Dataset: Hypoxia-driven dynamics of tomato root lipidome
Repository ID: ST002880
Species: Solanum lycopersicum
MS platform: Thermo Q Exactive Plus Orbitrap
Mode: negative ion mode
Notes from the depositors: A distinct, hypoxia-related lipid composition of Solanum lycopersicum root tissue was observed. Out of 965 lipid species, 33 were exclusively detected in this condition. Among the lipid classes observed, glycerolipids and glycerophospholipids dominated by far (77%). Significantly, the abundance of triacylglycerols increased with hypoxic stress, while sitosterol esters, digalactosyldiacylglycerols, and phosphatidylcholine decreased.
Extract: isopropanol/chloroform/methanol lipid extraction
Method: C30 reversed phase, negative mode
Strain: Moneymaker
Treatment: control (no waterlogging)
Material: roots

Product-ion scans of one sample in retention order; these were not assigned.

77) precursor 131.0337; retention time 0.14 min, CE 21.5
131.033;227,113.925;992,99.924;999,87.044;453,85.064;95

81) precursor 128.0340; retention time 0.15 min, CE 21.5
128.034;999,99.925;154,98.874;105,81.886;102,69.051;89
64.942;91

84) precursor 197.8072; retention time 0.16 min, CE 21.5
197.807;999,162.838;227,160.841;109,117.918;56

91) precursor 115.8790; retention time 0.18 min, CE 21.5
99.924;999,70.794;132

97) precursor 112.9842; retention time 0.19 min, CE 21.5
112.984;104,68.994;999

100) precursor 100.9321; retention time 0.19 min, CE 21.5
100.957;7,100.932;999,100.924;835,100.896;6,99.924;482

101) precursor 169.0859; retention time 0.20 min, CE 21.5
169.086;169,156.928;106,134.893;589,125.096;999

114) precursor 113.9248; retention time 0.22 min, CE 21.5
113.925;999,97.935;14,97.930;82,69.998;179,68.994;215

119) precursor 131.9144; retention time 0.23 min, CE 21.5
115.919;999,100.932;50,99.924;258

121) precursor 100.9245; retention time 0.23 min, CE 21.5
100.924;999,83.929;11

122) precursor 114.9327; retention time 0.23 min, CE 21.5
114.933;999,99.924;661,97.930;82,68.994;42

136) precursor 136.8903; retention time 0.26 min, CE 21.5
136.890;999,93.044;29,93.033;61,92.013;26,85.987;32

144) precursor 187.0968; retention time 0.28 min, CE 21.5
187.097;999,159.893;52,142.928;110,125.096;523,115.920;75
113.925;372,99.924;92,98.938;95,98.108;41,97.930;131
55.935;39,52.913;41

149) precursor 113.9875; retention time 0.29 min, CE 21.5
113.987;180,97.930;999,69.998;804,68.994;889,64.902;121

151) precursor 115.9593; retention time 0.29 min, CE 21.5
115.960;74,99.924;999

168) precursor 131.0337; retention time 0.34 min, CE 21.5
131.034;166,113.925;764,109.930;65,99.924;999,98.938;73
87.044;330,61.031;68,52.915;66

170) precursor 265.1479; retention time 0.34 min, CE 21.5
265.147;999,240.068;368,210.050;392,143.142;321,88.120;358
61.015;318

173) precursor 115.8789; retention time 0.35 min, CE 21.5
99.924;999,70.849;109

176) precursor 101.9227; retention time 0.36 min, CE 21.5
101.923;270,99.924;999

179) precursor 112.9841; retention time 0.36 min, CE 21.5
112.984;98,68.994;999

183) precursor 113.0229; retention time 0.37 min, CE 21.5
68.994;999

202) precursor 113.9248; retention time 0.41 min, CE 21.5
113.925;999,104.103;15,97.930;103,94.982;16,69.998;139
68.994;134,59.017;14

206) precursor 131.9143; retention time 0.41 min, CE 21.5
115.919;999,100.932;66,99.924;207

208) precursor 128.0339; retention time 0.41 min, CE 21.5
128.034;999,121.975;254,99.925;269,75.069;279

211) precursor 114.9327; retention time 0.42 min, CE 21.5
114.933;999,113.106;22,99.924;684,97.930;83,83.874;25
68.997;24,68.994;113

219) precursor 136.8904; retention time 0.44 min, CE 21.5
136.890;999,126.025;20,104.999;21,93.057;22,93.044;44
93.033;58,81.078;19

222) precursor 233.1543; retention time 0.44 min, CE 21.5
233.154;999,188.941;31,118.090;20,71.063;80

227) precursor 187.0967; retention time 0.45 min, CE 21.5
187.097;999,142.928;67,125.096;390,115.920;47,113.925;298
99.924;55,98.938;146,97.930;97,78.980;39,55.020;35

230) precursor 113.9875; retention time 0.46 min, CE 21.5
113.988;166,97.930;382,92.052;53,69.998;784,68.994;999

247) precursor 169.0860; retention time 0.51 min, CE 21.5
169.085;267,134.893;491,125.096;999,70.847;674,70.379;85
55.188;95
